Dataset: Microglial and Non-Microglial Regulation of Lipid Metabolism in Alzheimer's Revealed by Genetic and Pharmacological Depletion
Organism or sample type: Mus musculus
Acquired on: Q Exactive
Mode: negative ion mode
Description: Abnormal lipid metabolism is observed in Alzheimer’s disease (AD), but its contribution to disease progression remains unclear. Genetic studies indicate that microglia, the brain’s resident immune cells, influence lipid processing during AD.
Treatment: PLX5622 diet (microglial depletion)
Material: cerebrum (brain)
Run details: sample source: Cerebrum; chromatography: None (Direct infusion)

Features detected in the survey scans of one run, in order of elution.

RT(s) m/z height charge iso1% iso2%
137 753.080 8.1e3 - - -
137 762.941 8.0e3 - - -
137 707.100 7.9e3 - - -
138 613.081 1.3e4 - - -
138 584.962 8.1e3 - - -
138 821.002 7.7e3 - - -
138 554.968 6.7e3 - - -
138 858.926 6.6e3 - - -
138 949.504 9.4e3 - - -
138 558.330 8.7e3 - - -
139 675.939 1.2e4 - - -
139 709.941 1.1e4 - - -
139 724.498 1.8e4 - - -
139 797.530 1.7e4 - - -
139 586.495 1.5e4 - - -
139 861.546 1.4e4 - - -
139 649.406 1.3e4 - - -
139 557.334 1.3e4 - - -
139 807.498 1.2e4 - - -
139 728.981 1.2e4 - - -
139 631.092 1.0e4 - - -
139 580.961 1.0e4 - - -
139 617.355 9.6e3 - - -
139 752.959 9.3e3 - - -
140 673.552 1.8e4 - - -
140 893.442 1.7e4 - - -
140 803.516 1.6e4 - - -
140 639.297 1.6e4 - - -
140 971.765 1.5e4 - - -
140 798.482 1.4e4 - - -
140 845.563 1.3e4 - - -
140 697.408 1.3e4 - - -
140 792.969 1.2e4 - - -
140 653.382 1.2e4 - - -
140 696.415 1.2e4 - - -
140 563.118 1.2e4 - - -
140 715.026 1.1e4 - - -
140 603.474 1.1e4 - - -
140 643.111 1.0e4 - - -
140 766.936 1.0e4 - - -
140 724.367 1.0e4 - - -
140 828.510 9.8e3 - - -
140 754.939 9.0e3 - - -
140 595.282 8.2e3 - - -
140 787.040 1.1e4 - - -
140 621.009 1.0e4 - - -
140 764.939 9.4e3 - - -
141 670.983 1.3e4 - - -
141 818.951 1.0e4 - - -
141 705.103 1.0e4 - - -
141 778.936 5.1e3 - - -
141 623.006 7.3e3 - - -
142 771.529 1.1e4 - - -
142 979.514 8.7e3 - - -
142 785.044 7.7e3 - - -
142 581.118 6.9e3 - - -
143 683.468 1.2e4 - - -
143 704.943 1.0e4 - - -
144 809.515 1.7e4 - - -
144 728.558 1.7e4 - - -
144 661.544 1.5e4 - - -
144 794.567 1.4e4 - - -
144 760.985 1.3e4 - - -
144 589.185 1.2e4 - - -
144 586.495 1.2e4 - - -
144 721.499 1.2e4 - - -
144 624.278 1.2e4 - - -
144 778.955 1.1e4 - - -
144 892.616 1.1e4 - - -
144 762.941 1.1e4 - - -
144 736.438 9.9e3 - - -
144 782.949 9.8e3 - - -
144 806.986 9.8e3 - - -
144 594.288 8.9e3 - - -
144 893.932 8.3e3 - - -
144 714.370 8.7e3 - - -
145 692.957 6.8e3 - - -
146 756.934 7.7e3 - - -
146 845.644 5.9e3 - - -
146 810.979 5.5e3 - - -
146 777.019 8.0e3 - - -
146 595.282 7.8e3 - - -
146 796.965 7.8e3 - - -
146 839.011 6.9e3 - - -
147 629.095 1.7e4 - - -
147 742.997 1.2e4 - - -
147 585.051 1.1e4 - - -
147 603.061 1.1e4 - - -
147 581.432 8.7e3 - - -
147 584.962 8.6e3 - - -
147 866.543 8.1e3 - - -
147 667.050 8.0e3 - - -
147 752.920 7.9e3 - - -
147 828.510 7.5e3 - - -
147 803.053 7.4e3 - - -
147 835.017 7.1e3 - - -
147 837.013 6.9e3 - - -
147 645.047 5.8e3 - - -
147 799.486 5.4e3 - - -
148 552.271 9.2e3 - - -
148 842.525 6.9e3 - - -
148 653.034 8.7e3 - - -
148 751.083 6.3e3 - - -
148 574.955 4.9e3 - - -
149 739.064 1.4e4 - - -
149 863.431 1.3e4 - - -
149 629.489 7.4e3 - - -
149 692.529 7.1e3 - - -
149 619.012 6.4e3 - - -
149 682.475 1.5e4 - - -
149 612.097 1.4e4 - - -
149 723.052 1.3e4 - - -
149 769.389 1.3e4 - - -
149 667.322 1.3e4 - - -
149 684.956 1.2e4 - - -
149 780.951 1.2e4 - - -
149 826.455 1.1e4 - - -
149 556.315 1.1e4 - - -
149 709.941 1.1e4 - - -
149 605.246 9.7e3 - - -
149 575.442 8.2e3 - - -
149 892.531 8.0e3 - - -
149 791.034 7.9e3 - - -
149 894.444 7.7e3 - - -
149 778.954 7.0e3 - - -
149 707.100 6.8e3 - - -
149 582.276 6.4e3 - - -
149 720.937 6.3e3 - - -
149 840.949 6.1e3 - - -
150 659.275 1.2e4 - - -
150 659.062 6.4e3 - - -
151 778.936 7.4e3 - - -
152 874.836 6.0e3 - - -
152 588.954 5.4e3 - - -
152 681.065 4.9e3 - - -
152 753.079 9.8e3 - - -
153 812.540 1.7e4 - - -
153 724.986 1.1e4 - - -
153 761.993 1.0e4 - - -
153 736.984 9.3e3 - - -
153 833.550 9.2e3 - - -
153 836.844 9.2e3 - - -
153 751.000 9.1e3 - - -
153 727.507 8.9e3 - - -
153 861.546 8.1e3 - - -
153 586.862 7.8e3 - - -
153 784.986 7.4e3 - - -
153 782.489 7.3e3 - - -
153 692.958 7.0e3 - - -
153 743.540 6.8e3 - - -
153 649.406 6.5e3 - - -
153 717.525 6.5e3 - - -
153 601.320 6.4e3 - - -
153 640.946 6.3e3 - - -
153 878.929 6.2e3 - - -
153 620.864 5.9e3 - - -
153 667.050 5.8e3 - - -
153 749.492 1.7e4 - - -
153 565.330 1.6e4 - - -
153 591.182 1.2e4 - - -
153 729.042 1.1e4 - - -
153 625.942 1.1e4 - - -
153 740.441 1.1e4 - - -
153 672.980 9.9e3 - - -
153 918.945 9.4e3 - - -
153 747.476 9.1e3 - - -
153 719.284 9.0e3 - - -
153 796.964 8.9e3 - - -
153 760.484 8.4e3 - - -
153 805.955 8.1e3 - - -
153 785.043 7.8e3 - - -
153 842.948 7.7e3 - - -
153 581.118 7.0e3 - - -
153 893.932 6.7e3 - - -
153 656.941 6.4e3 - - -
153 712.036 6.4e3 - - -
153 706.940 6.3e3 - - -
154 654.945 8.7e3 - - -
157 686.951 4.8e3 - - -
158 675.939 6.8e3 - - -
159 820.560 1.2e4 - - -
159 812.534 7.8e3 - - -
159 778.954 7.5e3 - - -
159 837.013 7.3e3 - - -
159 805.518 7.3e3 - - -
159 601.360 6.2e3 - - -
159 862.651 6.2e3 - - -
159 720.937 5.9e3 - - -
159 845.644 8.0e3 - - -
159 623.006 7.2e3 - - -
159 902.836 6.3e3 - - -
159 817.577 6.2e3 - - -
159 943.417 6.0e3 - - -
159 752.959 5.4e3 - - -
160 623.526 4.9e3 - - -
161 808.982 9.4e3 - - -
161 619.012 7.1e3 - - -
161 764.939 6.8e3 - - -
161 741.165 5.7e3 - - -
161 949.504 5.6e3 - - -
162 778.936 7.0e3 - - -
162 810.980 6.3e3 - - -
162 712.036 6.2e3 - - -
162 579.121 5.7e3 - - -
162 757.383 9.5e3 - - -
162 617.076 8.9e3 - - -
163 958.789 1.5e4 - - -
163 653.306 1.1e4 - - -
163 868.560 9.1e3 - - -
163 971.765 7.9e3 - - -
163 702.946 7.3e3 - - -
163 581.432 6.3e3 - - -
163 682.358 6.2e3 - - -
163 824.573 5.8e3 - - -
163 874.836 5.6e3 - - -
163 766.513 1.2e4 - - -
163 701.011 8.8e3 - - -
163 777.019 8.8e3 - - -
163 789.037 8.5e3 - - -
163 894.444 8.5e3 - - -
163 595.282 7.3e3 - - -
163 811.946 7.1e3 - - -
163 821.002 6.7e3 - - -
163 719.284 6.6e3 - - -
163 777.560 6.2e3 - - -
163 798.442 5.3e3 - - -
164 716.521 1.2e4 - - -
164 613.092 1.2e4 - - -
164 860.635 1.1e4 - - -
164 686.995 1.1e4 - - -
164 714.965 9.8e3 - - -
164 755.076 9.2e3 - - -
164 631.505 8.2e3 - - -
164 558.330 8.1e3 - - -
164 792.356 7.6e3 - - -
164 920.922 7.4e3 - - -
164 575.442 7.4e3 - - -
164 812.938 5.5e3 - - -
164 659.536 1.0e4 - - -
164 778.573 9.5e3 - - -
164 693.522 9.1e3 - - -
164 820.929 8.4e3 - - -
164 658.442 7.3e3 - - -
164 877.937 7.3e3 - - -
164 842.525 7.1e3 - - -
164 835.017 6.8e3 - - -
166 736.984 1.7e4 - - -
166 812.538 1.7e4 - - -
166 840.563 1.5e4 - - -
166 773.491 1.5e4 - - -
166 665.438 1.5e4 - - -
166 806.495 1.4e4 - - -
166 757.383 1.4e4 - - -
166 775.932 1.3e4 - - -
166 797.529 1.2e4 - - -
166 858.926 9.7e3 - - -
166 728.009 8.7e3 - - -
166 893.932 8.7e3 - - -
166 977.930 8.4e3 - - -
166 601.321 8.0e3 - - -
166 784.985 7.9e3 - - -
167 580.961 1.3e4 - - -
167 552.973 1.2e4 - - -
167 727.001 8.7e3 - - -
167 725.489 7.8e3 - - -
167 729.042 7.5e3 - - -
167 721.860 7.3e3 - - -
167 625.942 6.8e3 - - -
167 617.355 8.5e3 - - -
168 712.438 1.4e4 - - -
168 845.563 1.4e4 - - -
168 958.789 1.3e4 - - -
168 828.510 7.7e3 - - -
168 803.052 7.6e3 - - -
168 619.012 7.3e3 - - -
168 737.067 6.8e3 - - -
168 610.290 5.0e3 - - -
168 744.552 1.3e4 - - -
168 714.370 1.2e4 - - -
168 736.438 7.0e3 - - -
168 652.966 7.0e3 - - -
168 592.965 6.2e3 - - -
170 948.839 1.8e4 - - -
170 723.494 1.7e4 - - -
170 814.559 1.6e4 - - -
170 684.539 1.6e4 - - -
170 761.993 1.5e4 - - -
170 737.491 1.5e4 - - -
170 749.492 1.3e4 - - -
170 727.507 1.3e4 - - -
170 724.986 1.3e4 - - -
170 864.566 1.2e4 - - -
170 918.945 1.2e4 - - -
170 777.561 9.2e3 - - -
170 869.950 8.6e3 - - -
170 774.961 7.8e3 - - -
170 807.548 7.7e3 - - -
170 692.958 7.6e3 - - -
170 892.615 7.5e3 - - -
171 761.006 1.8e4 - - -
171 736.483 1.6e4 - - -
171 821.001 1.2e4 - - -
171 790.937 1.2e4 - - -
171 784.948 1.0e4 - - -
171 697.408 1.0e4 - - -
171 920.922 9.3e3 - - -
171 827.450 8.3e3 - - -
171 789.525 8.2e3 - - -
171 705.103 8.0e3 - - -
171 666.989 7.5e3 - - -
171 747.476 7.4e3 2 108 -
171 693.084 7.3e3 - - -
171 789.037 1.0e4 - - -
171 820.929 1.0e4 - - -
172 806.985 9.4e3 - - -
172 784.985 7.1e3 - - -
172 785.043 6.4e3 - - -
172 796.965 6.3e3 - - -
172 754.572 6.1e3 2 145 -
172 855.462 6.1e3 - - -
172 575.442 6.0e3 - - -
172 684.004 5.0e3 - - -
172 613.092 9.2e3 - - -
172 742.955 6.6e3 - - -
172 620.863 6.6e3 - - -
173 653.034 8.9e3 - - -
173 766.567 8.2e3 - - -
173 641.114 6.6e3 - - -
173 810.980 6.3e3 - - -
173 707.100 5.5e3 - - -
173 668.304 5.3e3 - - -
173 766.434 7.5e3 - - -
173 667.050 7.3e3 - - -
173 725.936 6.7e3 - - -
173 751.000 5.9e3 - - -
174 619.012 8.8e3 - - -
174 902.951 6.2e3 - - -
174 845.644 7.0e3 - - -
174 862.651 6.8e3 - - -
174 835.623 6.6e3 - - -
174 842.525 6.2e3 - - -
174 959.788 6.1e3 - - -
174 949.504 5.4e3 - - -
175 756.934 8.1e3 - - -
175 908.922 7.4e3 - - -
175 892.616 5.0e3 - - -
175 878.928 5.5e3 - - -
176 943.800 8.5e3 - - -
176 792.970 8.2e3 - - -
176 629.372 6.2e3 - - -
176 979.514 6.2e3 - - -
176 798.442 5.8e3 - - -
176 692.529 9.4e3 - - -
176 977.930 8.7e3 - - -
176 794.566 8.1e3 - - -
176 686.951 8.0e3 - - -
176 625.943 7.8e3 - - -
176 581.432 7.7e3 - - -
176 778.954 7.5e3 - - -
176 760.985 7.5e3 - - -
176 740.939 7.0e3 - - -
176 585.051 6.9e3 - - -
176 587.048 6.9e3 - - -
176 952.927 6.2e3 - - -
176 922.850 6.0e3 - - -
179 724.483 5.3e3 - - -
180 729.042 6.6e3 - - -
180 774.961 6.6e3 - - -
180 837.013 5.0e3 - - -
180 706.939 4.7e3 - - -
180 580.961 1.0e4 - - -
180 724.945 8.8e3 - - -
180 794.967 8.3e3 - - -
180 652.965 7.9e3 - - -
180 675.939 7.4e3 - - -
180 841.499 7.3e3 - - -
180 667.050 6.8e3 - - -
180 782.949 6.7e3 - - -
180 574.955 6.5e3 - - -
180 700.949 6.4e3 - - -
180 603.061 6.3e3 - - -
180 643.111 6.1e3 - - -
180 558.330 6.0e3 - - -
180 747.977 5.7e3 - - -
180 801.056 5.4e3 - - -
180 766.434 5.0e3 - - -
181 727.947 6.6e3 - - -
181 866.856 5.9e3 - - -
181 792.356 4.4e3 - - -
182 743.540 7.2e3 - - -
182 949.504 5.6e3 - - -
182 658.380 1.7e4 - - -
182 780.516 1.6e4 - - -
182 776.506 1.4e4 - - -
182 724.430 1.4e4 - - -
182 814.558 1.2e4 - - -
182 840.563 1.0e4 - - -
182 797.529 9.5e3 - - -
182 750.480 8.9e3 - - -
182 784.547 8.9e3 - - -
